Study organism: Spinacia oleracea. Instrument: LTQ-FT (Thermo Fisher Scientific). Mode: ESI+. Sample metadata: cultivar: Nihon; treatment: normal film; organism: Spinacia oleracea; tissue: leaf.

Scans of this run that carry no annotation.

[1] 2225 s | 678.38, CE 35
[
537.29 (100)
537.96 (5)
592.00 (5)
649.21 (4)
497.15 (3)
299.32 (3)
257.44 (3)
337.52 (2)
349.12 (2)
381.28 (1)
227.38 (1)
]

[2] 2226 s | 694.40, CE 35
[
353.34 (100)
602.35 (33)
516.32 (30)
663.51 (29)
335.38 (27)
215.37 (19)
543.35 (18)
229.00 (17)
351.39 (15)
363.67 (15)
496.74 (15)
261.36 (13)
414.17 (11)
419.53 (9)
608.30 (9)
308.34 (8)
658.95 (6)
]

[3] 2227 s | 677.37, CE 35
[
478.92 (100)
422.60 (25)
435.26 (22)
367.48 (18)
515.06 (13)
660.47 (12)
465.30 (12)
518.24 (11)
372.55 (9)
536.72 (8)
659.28 (8)
469.36 (7)
]

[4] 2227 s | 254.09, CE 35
[
151.09 (100)
238.15 (15)
152.14 (12)
225.16 (11)
129.14 (10)
197.18 (4)
239.11 (4)
185.00 (3)
167.13 (3)
103.03 (2)
198.23 (2)
182.16 (2)
105.10 (2)
226.10 (2)
169.29 (1)
168.22 (1)
251.16 (1)
141.13 (1)
179.12 (1)
]

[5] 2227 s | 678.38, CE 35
[
537.18 (100)
655.99 (21)
661.19 (15)
548.20 (12)
660.48 (7)
355.22 (5)
227.04 (4)
257.25 (4)
286.11 (4)
413.30 (3)
609.27 (3)
501.54 (3)
412.24 (2)
]

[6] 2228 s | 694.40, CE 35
[
353.19 (100)
261.15 (23)
243.12 (18)
514.05 (18)
659.16 (16)
676.29 (14)
448.46 (12)
281.64 (11)
221.13 (11)
371.29 (9)
663.15 (8)
593.13 (8)
483.15 (6)
411.98 (6)
608.11 (6)
208.83 (6)
232.93 (5)
497.27 (4)
595.61 (3)
401.21 (3)
607.25 (3)
298.55 (3)
285.10 (2)
399.53 (2)
596.65 (2)
]

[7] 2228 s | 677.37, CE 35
[
571.17 (100)
649.46 (95)
659.39 (89)
531.79 (80)
603.59 (56)
199.11 (51)
658.68 (48)
522.43 (46)
222.28 (36)
419.31 (34)
396.76 (31)
640.73 (31)
642.00 (21)
]

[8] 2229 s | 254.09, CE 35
[
151.08 (100)
238.21 (17)
152.10 (9)
225.15 (8)
129.14 (8)
197.23 (6)
167.16 (4)
239.23 (4)
185.19 (3)
179.24 (2)
226.17 (2)
169.16 (2)
103.12 (2)
105.12 (1)
107.24 (1)
157.18 (1)
198.19 (1)
183.21 (1)
182.27 (1)
]

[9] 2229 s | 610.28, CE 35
[
448.18 (100)
397.17 (97)
449.18 (25)
577.21 (22)
398.23 (22)
195.11 (19)
436.09 (13)
365.20 (11)
368.14 (9)
236.12 (9)
578.26 (8)
366.17 (4)
434.15 (3)
174.18 (3)
437.17 (3)
224.18 (3)
592.21 (3)
404.27 (2)
591.31 (2)
336.32 (2)
192.18 (2)
413.23 (2)
196.11 (2)
369.22 (2)
337.35 (2)
333.22 (1)
348.35 (1)
380.29 (1)
]

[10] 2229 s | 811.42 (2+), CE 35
[
736.67 (100)
680.44 (56)
666.15 (30)
679.74 (25)
737.47 (21)
1165.43 (19)
722.73 (16)
1222.50 (14)
1164.40 (14)
788.14 (13)
1066.47 (9)
789.05 (9)
793.46 (7)
1065.42 (7)
666.99 (6)
1221.50 (6)
1166.58 (5)
723.42 (5)
681.46 (5)
727.92 (4)
1223.58 (4)
994.34 (4)
995.44 (4)
308.21 (4)
671.81 (3)
1067.52 (3)
780.31 (2)
794.25 (2)
]

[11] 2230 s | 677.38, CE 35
[
645.25 (100)
604.30 (90)
515.30 (64)
560.31 (59)
309.39 (49)
616.74 (48)
659.44 (48)
603.15 (44)
466.15 (43)
596.78 (43)
633.41 (24)
433.36 (24)
466.89 (23)
]

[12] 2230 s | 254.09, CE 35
[
151.08 (100)
129.16 (14)
238.16 (11)
152.14 (10)
225.19 (8)
197.10 (6)
179.12 (5)
239.17 (4)
103.18 (4)
185.13 (3)
167.20 (2)
226.38 (2)
251.17 (2)
169.19 (2)
165.16 (1)
105.11 (1)
182.16 (1)
194.16 (1)
107.25 (1)
130.13 (1)
166.10 (1)
211.28 (1)
208.06 (1)
]

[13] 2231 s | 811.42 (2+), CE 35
[
736.79 (100)
680.15 (58)
666.38 (17)
1165.49 (15)
680.91 (12)
722.75 (11)
1164.43 (11)
788.17 (11)
793.96 (10)
1222.45 (9)
727.95 (7)
1221.47 (6)
1065.38 (6)
1066.39 (6)
737.86 (6)
1166.55 (6)
723.44 (6)
665.76 (5)
793.16 (5)
788.96 (4)
681.59 (3)
1223.48 (3)
995.49 (2)
1067.34 (2)
994.28 (2)
688.56 (2)
308.29 (2)
456.26 (2)
]

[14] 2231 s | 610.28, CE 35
[
397.20 (100)
448.19 (96)
577.20 (25)
398.24 (23)
449.21 (22)
195.11 (17)
436.13 (12)
368.17 (12)
365.25 (11)
236.16 (9)
578.23 (7)
366.28 (4)
174.15 (4)
224.11 (3)
434.24 (3)
348.25 (3)
380.13 (3)
336.19 (2)
437.29 (2)
592.30 (2)
192.24 (2)
369.25 (2)
591.20 (2)
337.23 (2)
196.15 (2)
404.18 (2)
354.22 (1)
322.28 (1)
]

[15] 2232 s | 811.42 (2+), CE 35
[
736.61 (100)
680.06 (67)
666.10 (23)
1164.41 (18)
1165.46 (17)
788.03 (16)
680.87 (15)
737.42 (15)
723.00 (14)
1222.51 (10)
722.36 (9)
1065.48 (8)
1221.46 (8)
793.11 (8)
727.74 (7)
994.37 (6)
1066.49 (6)
666.93 (6)
793.97 (5)
1166.43 (5)
789.00 (4)
995.30 (4)
308.21 (4)
1223.51 (3)
780.44 (3)
609.27 (2)
611.57 (2)
1067.58 (2)
]

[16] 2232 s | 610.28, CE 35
[
448.22 (100)
397.17 (95)
398.18 (24)
577.20 (23)
449.25 (21)
195.10 (17)
436.18 (11)
365.20 (11)
368.17 (11)
578.35 (10)
236.24 (9)
366.26 (5)
592.15 (4)
434.12 (3)
174.09 (3)
437.17 (3)
224.21 (3)
192.15 (3)
369.21 (2)
380.19 (2)
591.19 (2)
413.25 (2)
348.28 (2)
404.30 (2)
196.16 (2)
336.21 (2)
560.15 (2)
334.23 (1)
]

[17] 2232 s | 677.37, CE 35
[
535.42 (100)
358.31 (70)
415.80 (50)
399.12 (36)
516.08 (36)
527.35 (34)
464.84 (32)
452.08 (32)
659.67 (32)
567.51 (28)
479.33 (26)
482.47 (26)
660.48 (25)
475.30 (22)
641.08 (17)
642.15 (17)
513.34 (14)
501.51 (12)
]

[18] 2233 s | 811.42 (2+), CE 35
[
680.00 (100)
736.84 (82)
736.23 (75)
1164.42 (35)
788.03 (28)
666.56 (27)
737.45 (26)
1165.48 (22)
665.76 (20)
723.00 (19)
680.97 (18)
1065.37 (17)
1221.50 (16)
793.09 (13)
722.23 (13)
1222.53 (12)
1066.45 (8)
727.55 (8)
793.82 (8)
788.83 (8)
994.34 (7)
1166.49 (6)
995.44 (6)
308.26 (5)
728.41 (5)
1223.53 (4)
723.89 (3)
794.44 (3)
]

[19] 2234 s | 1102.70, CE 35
[
665.22 (100)
666.24 (97)
1084.59 (39)
647.29 (32)
1044.34 (24)
486.22 (23)
648.43 (23)
485.32 (19)
892.37 (17)
607.32 (12)
1083.57 (12)
608.25 (10)
339.25 (10)
893.32 (9)
1043.51 (9)
989.39 (6)
487.27 (6)
391.16 (5)
504.35 (5)
505.18 (5)
971.49 (4)
746.24 (4)
891.49 (4)
514.08 (4)
536.19 (4)
745.27 (4)
515.02 (3)
357.21 (3)
]

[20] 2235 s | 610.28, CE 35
[
397.20 (100)
448.23 (97)
398.28 (25)
449.20 (25)
577.24 (25)
195.07 (16)
365.19 (15)
436.14 (14)
368.20 (11)
236.13 (9)
578.22 (9)
366.20 (5)
224.24 (4)
592.24 (4)
434.28 (3)
174.10 (3)
369.21 (3)
437.21 (3)
380.22 (3)
336.27 (3)
192.27 (2)
196.20 (2)
348.25 (2)
591.20 (2)
404.20 (2)
413.26 (2)
337.16 (1)
560.16 (1)
]

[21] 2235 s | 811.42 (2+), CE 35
[
736.56 (100)
680.06 (64)
666.07 (21)
1164.54 (19)
788.03 (18)
1165.51 (14)
723.05 (14)
737.43 (14)
722.32 (9)
1222.48 (9)
1221.50 (9)
681.00 (9)
1065.41 (8)
1066.41 (8)
793.16 (6)
994.37 (5)
727.97 (5)
794.06 (5)
789.03 (4)
1166.59 (4)
727.32 (3)
666.92 (3)
995.48 (3)
308.13 (3)
1223.52 (3)
671.00 (2)
421.16 (2)
780.53 (2)
]

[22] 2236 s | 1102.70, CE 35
[
666.34 (100)
665.22 (71)
1084.37 (47)
485.31 (24)
647.36 (24)
1044.44 (23)
648.32 (22)
486.29 (20)
608.34 (11)
607.26 (9)
971.41 (7)
892.40 (6)
893.35 (6)
487.20 (6)
339.08 (6)
746.14 (6)
372.32 (5)
860.38 (5)
504.21 (5)
989.52 (5)
875.24 (4)
340.21 (4)
835.42 (4)
891.67 (4)
1043.33 (4)
874.18 (4)
536.30 (3)
1074.46 (3)
]

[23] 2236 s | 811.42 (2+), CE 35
[
736.97 (100)
736.22 (77)
680.46 (68)
679.75 (52)
722.60 (30)
1164.42 (30)
666.53 (28)
1165.44 (22)
788.48 (19)
665.81 (18)
1222.51 (15)
1221.52 (13)
787.71 (12)
1065.38 (10)
1066.35 (10)
793.14 (10)
793.82 (9)
728.05 (8)
994.29 (7)
1166.54 (7)
723.44 (6)
737.91 (6)
308.21 (6)
727.28 (5)
657.41 (4)
995.35 (4)
681.50 (4)
456.19 (4)
]

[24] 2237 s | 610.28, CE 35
[
397.20 (100)
448.19 (99)
577.23 (25)
449.23 (23)
398.18 (22)
195.11 (18)
365.22 (15)
436.09 (13)
368.10 (12)
236.24 (10)
578.28 (9)
174.14 (5)
366.26 (4)
224.22 (3)
592.25 (3)
434.10 (3)
369.24 (3)
437.26 (2)
192.14 (2)
591.19 (2)
348.28 (2)
336.02 (2)
560.24 (2)
196.11 (2)
337.21 (2)
380.23 (2)
404.17 (1)
413.09 (1)
]

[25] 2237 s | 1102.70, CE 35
[
666.25 (100)
665.26 (81)
1084.62 (35)
648.30 (29)
486.36 (28)
647.22 (26)
1044.39 (24)
485.38 (21)
892.33 (14)
1083.74 (13)
608.39 (11)
607.32 (10)
989.27 (8)
339.23 (7)
1043.57 (7)
372.25 (6)
633.16 (5)
893.48 (5)
971.40 (5)
487.41 (5)
746.38 (5)
835.18 (4)
632.23 (4)
503.98 (4)
515.43 (4)
619.29 (4)
514.12 (4)
891.32 (3)
]

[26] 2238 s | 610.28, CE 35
[
397.24 (100)
448.16 (99)
577.22 (23)
398.24 (23)
449.21 (22)
195.13 (19)
365.26 (13)
436.14 (12)
368.18 (11)
236.19 (9)
578.27 (7)
366.20 (5)
174.18 (3)
224.24 (3)
434.16 (3)
592.24 (3)
591.24 (3)
437.19 (3)
336.25 (2)
380.22 (2)
192.27 (2)
369.27 (2)
348.21 (2)
404.19 (2)
337.19 (2)
413.14 (1)
196.15 (1)
354.31 (1)
]

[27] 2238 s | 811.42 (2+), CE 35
[
736.57 (100)
680.06 (71)
666.07 (24)
737.38 (22)
788.10 (21)
1164.50 (19)
723.02 (17)
1165.50 (16)
680.82 (16)
793.57 (11)
1222.45 (10)
1065.36 (9)
1221.51 (8)
1066.49 (8)
722.34 (7)
727.64 (6)
1166.51 (5)
308.11 (5)
681.43 (5)
994.51 (5)
728.45 (4)
788.93 (4)
666.89 (4)
1223.47 (3)
995.48 (2)
780.30 (2)
439.05 (2)
456.09 (2)
]

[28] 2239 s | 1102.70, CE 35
[
666.26 (100)
665.26 (85)
1084.66 (35)
648.24 (34)
647.24 (27)
485.44 (26)
1044.44 (25)
486.31 (20)
607.25 (14)
1083.86 (14)
892.42 (11)
608.33 (10)
487.28 (10)
1043.50 (7)
339.11 (7)
835.31 (5)
876.22 (5)
391.22 (5)
971.51 (5)
504.20 (5)
893.51 (5)
989.53 (4)
536.33 (4)
746.27 (4)
505.38 (3)
340.39 (3)
633.21 (3)
638.35 (3)
]

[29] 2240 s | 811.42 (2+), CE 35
[
736.56 (100)
680.06 (75)
737.46 (26)
1164.46 (18)
1165.49 (18)
723.01 (17)
788.12 (17)
666.48 (17)
680.96 (13)
665.79 (12)
1221.49 (11)
1065.39 (10)
793.26 (10)
1222.50 (9)
727.50 (7)
1066.40 (7)
722.27 (6)
728.49 (6)
1166.58 (6)
308.27 (5)
789.00 (5)
994.44 (5)
794.09 (4)
995.37 (3)
1223.42 (3)
657.31 (3)
1067.58 (3)
538.26 (2)
]

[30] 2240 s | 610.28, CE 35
[
448.21 (100)
397.18 (92)
577.21 (25)
398.19 (21)
449.19 (21)
195.10 (17)
365.23 (15)
436.16 (12)
368.13 (11)
578.20 (10)
236.15 (9)
366.29 (4)
592.16 (3)
224.16 (3)
174.11 (3)
591.19 (3)
434.21 (3)
192.10 (3)
437.26 (2)
348.31 (2)
336.14 (2)
337.24 (2)
369.16 (2)
404.23 (2)
196.13 (2)
413.22 (2)
560.28 (1)
380.23 (1)
]

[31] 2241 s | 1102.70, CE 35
[
666.25 (100)
665.26 (83)
1084.64 (32)
1044.53 (27)
648.37 (27)
647.24 (24)
486.15 (21)
485.24 (19)
608.27 (12)
1083.61 (12)
1043.86 (11)
607.22 (10)
892.45 (8)
339.27 (7)
536.16 (7)
504.27 (7)
971.44 (6)
664.65 (6)
893.40 (5)
391.16 (5)
505.19 (4)
515.17 (4)
746.35 (4)
633.29 (4)
487.14 (4)
514.34 (3)
989.41 (3)
970.39 (3)
]

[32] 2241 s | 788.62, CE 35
[
506.55 (100)
524.46 (84)
504.07 (43)
554.26 (35)
745.47 (26)
285.47 (22)
743.78 (17)
603.72 (16)
647.55 (15)
690.63 (14)
611.41 (13)
348.82 (11)
658.13 (9)
765.23 (9)
605.74 (7)
641.46 (7)
]

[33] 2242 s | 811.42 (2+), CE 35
[
736.96 (100)
680.45 (50)
736.25 (45)
679.72 (37)
666.13 (24)
722.66 (19)
1165.39 (19)
1164.37 (17)
788.19 (15)
1222.55 (13)
1065.40 (10)
1066.48 (8)
793.77 (8)
723.32 (7)
1221.61 (7)
1166.45 (6)
994.34 (6)
793.13 (6)
728.05 (6)
666.94 (6)
681.34 (6)
657.67 (4)
1223.66 (4)
788.94 (4)
995.39 (4)
421.33 (3)
727.38 (3)
308.24 (3)
]

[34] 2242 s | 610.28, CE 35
[
397.25 (100)
448.20 (99)
398.23 (24)
577.29 (23)
449.21 (23)
195.13 (18)
365.27 (15)
436.16 (12)
368.25 (11)
236.15 (10)
578.29 (9)
366.24 (5)
592.27 (3)
437.29 (3)
224.30 (3)
174.20 (3)
192.16 (2)
591.23 (2)
434.19 (2)
413.23 (2)
196.19 (2)
560.20 (2)
369.23 (2)
336.25 (2)
380.21 (2)
404.11 (2)
348.18 (2)
435.45 (2)
]

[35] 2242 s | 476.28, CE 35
[
335.21 (100)
458.15 (4)
]

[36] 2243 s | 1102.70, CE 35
[
666.25 (100)
665.25 (93)
1084.60 (42)
647.23 (32)
485.35 (28)
648.33 (23)
1044.46 (23)
486.21 (23)
1083.64 (14)
608.27 (12)
339.18 (11)
892.31 (10)
607.27 (9)
1043.50 (8)
391.18 (6)
893.35 (6)
835.36 (6)
989.52 (5)
860.23 (5)
514.31 (5)
487.09 (5)
1074.40 (5)
504.13 (5)
971.53 (5)
988.57 (4)
633.34 (4)
372.29 (4)
505.28 (4)
]

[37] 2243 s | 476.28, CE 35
[
335.26 (100)
458.18 (3)
]

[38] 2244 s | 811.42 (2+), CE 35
[
680.00 (100)
736.33 (81)
737.02 (80)
666.08 (27)
1164.49 (26)
788.08 (21)
1165.57 (20)
680.87 (18)
723.04 (15)
1221.51 (15)
1065.37 (11)
1222.48 (10)
722.30 (9)
793.25 (8)
1066.39 (8)
788.89 (7)
994.44 (7)
727.70 (7)
666.89 (7)
1166.59 (6)
793.93 (6)
995.51 (5)
308.26 (5)
671.26 (4)
657.57 (4)
728.63 (3)
538.25 (3)
456.22 (3)
]

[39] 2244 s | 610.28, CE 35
[
448.21 (100)
397.22 (95)
398.27 (21)
577.20 (21)
449.22 (20)
195.10 (18)
436.17 (12)
365.19 (12)
368.19 (11)
578.22 (9)
236.13 (8)
366.19 (4)
224.18 (3)
174.22 (3)
369.29 (3)
434.15 (2)
592.28 (2)
437.11 (2)
196.17 (2)
336.19 (2)
348.20 (2)
591.26 (2)
337.12 (2)
404.21 (2)
380.26 (2)
560.25 (2)
192.20 (2)
413.30 (1)
]

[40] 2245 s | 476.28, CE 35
[
335.24 (100)
458.20 (4)
]

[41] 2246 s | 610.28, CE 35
[
448.20 (100)
397.18 (88)
398.20 (25)
577.27 (23)
449.20 (21)
195.16 (15)
365.20 (15)
436.12 (11)
368.15 (11)
578.23 (9)
236.21 (8)
366.26 (4)
434.21 (3)
437.20 (2)
592.24 (2)
369.17 (2)
196.18 (2)
336.16 (2)
413.19 (2)
174.23 (2)
224.18 (2)
192.17 (2)
591.21 (2)
237.16 (2)
380.33 (2)
348.20 (2)
404.22 (2)
353.23 (1)
]

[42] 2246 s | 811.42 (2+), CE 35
[
736.56 (100)
680.04 (60)
1164.46 (21)
666.01 (20)
722.58 (18)
787.99 (15)
1165.48 (14)
737.42 (14)
1065.37 (11)
680.82 (10)
1221.48 (10)
1222.55 (8)
727.69 (7)
994.40 (6)
793.04 (5)
1066.35 (5)
666.91 (5)
1166.42 (4)
793.84 (4)
671.18 (4)
1223.49 (3)
308.15 (3)
788.90 (3)
995.47 (3)
657.61 (2)
421.19 (2)
609.25 (2)
728.53 (2)
]

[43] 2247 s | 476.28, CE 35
[
335.26 (100)
458.11 (3)
]

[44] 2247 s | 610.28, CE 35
[
397.22 (100)
448.17 (99)
398.32 (26)
449.18 (24)
577.20 (22)
195.14 (16)
365.22 (14)
436.05 (12)
368.10 (10)
578.21 (9)
236.13 (7)
366.24 (5)
224.17 (3)
437.24 (3)
348.19 (3)
592.38 (3)
434.19 (3)
174.08 (3)
369.07 (2)
336.34 (2)
404.11 (2)
591.25 (2)
413.30 (2)
192.07 (2)
334.37 (2)
322.29 (2)
380.22 (1)
196.21 (1)
]

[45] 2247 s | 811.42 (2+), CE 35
[
736.61 (100)
680.09 (59)
722.63 (24)
737.48 (19)
666.10 (18)
1164.51 (17)
788.19 (16)
1165.50 (16)
680.99 (11)
1222.53 (9)
1221.51 (9)
1065.34 (9)
793.63 (9)
727.73 (8)
1166.43 (6)
1066.49 (6)
666.90 (5)
789.25 (5)
723.44 (4)
1223.50 (4)
995.45 (4)
994.47 (4)
728.52 (3)
792.60 (3)
308.25 (3)
671.61 (3)
538.31 (2)
794.66 (2)
]

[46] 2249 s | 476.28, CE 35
[
335.25 (100)
458.18 (4)
]

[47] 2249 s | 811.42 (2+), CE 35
[
736.51 (100)
680.02 (64)
737.37 (20)
1164.40 (20)
666.53 (15)
680.92 (14)
788.02 (14)
665.74 (14)
1165.44 (14)
723.01 (13)
1221.47 (10)
1222.50 (8)
722.26 (8)
1065.36 (8)
793.53 (7)
727.58 (6)
1066.40 (5)
789.00 (5)
1166.46 (5)
994.32 (4)
308.28 (3)
792.62 (3)
995.43 (3)
728.52 (3)
1223.49 (3)
439.24 (2)
421.24 (2)
671.20 (2)
]

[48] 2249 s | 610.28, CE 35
[
397.18 (100)
448.18 (94)
398.22 (26)
577.24 (24)
449.21 (22)
195.17 (17)
365.23 (15)
436.20 (13)
368.17 (12)
236.25 (8)
578.24 (8)
366.15 (5)
174.15 (3)
434.15 (3)
592.27 (3)
224.14 (3)
369.19 (3)
336.22 (3)
437.24 (2)
404.25 (2)
192.16 (2)
560.00 (2)
591.26 (2)
348.32 (2)
413.20 (2)
196.19 (2)
380.14 (2)
337.23 (1)
]

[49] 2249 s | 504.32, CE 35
[
325.28 (100)
377.29 (56)
469.05 (54)
233.25 (51)
486.34 (51)
395.10 (40)
359.18 (29)
341.26 (28)
307.29 (14)
215.27 (12)
324.68 (11)
487.11 (11)
485.37 (10)
323.12 (8)
184.19 (7)
258.98 (5)
301.46 (4)
291.21 (4)
275.37 (4)
287.15 (4)
229.35 (4)
197.27 (3)
313.23 (3)
293.49 (3)
225.39 (3)
235.17 (3)
205.23 (2)
273.45 (2)
]

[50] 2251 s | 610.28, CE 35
[
448.19 (100)
397.22 (97)
577.21 (24)
398.21 (24)
195.21 (20)
449.19 (20)
365.18 (15)
436.12 (12)
368.19 (11)
236.16 (9)
578.31 (8)
366.32 (4)
174.14 (4)
592.16 (3)
434.18 (3)
369.20 (3)
437.21 (3)
192.16 (3)
224.21 (3)
404.23 (2)
336.21 (2)
413.11 (2)
348.30 (2)
591.17 (2)
435.40 (2)
337.33 (2)
196.13 (2)
380.26 (1)
]

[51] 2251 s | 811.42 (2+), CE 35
[
736.56 (100)
680.06 (65)
666.08 (23)
1164.50 (20)
788.10 (16)
737.52 (15)
1165.48 (13)
723.00 (12)
722.32 (10)
680.96 (10)
1221.52 (10)
1065.36 (8)
793.23 (8)
1222.49 (7)
727.75 (7)
667.00 (6)
994.39 (5)
793.86 (5)
1066.38 (4)
1166.51 (4)
995.54 (3)
308.21 (3)
780.34 (2)
728.65 (2)
1223.44 (2)
439.28 (2)
456.09 (2)
555.33 (2)
]
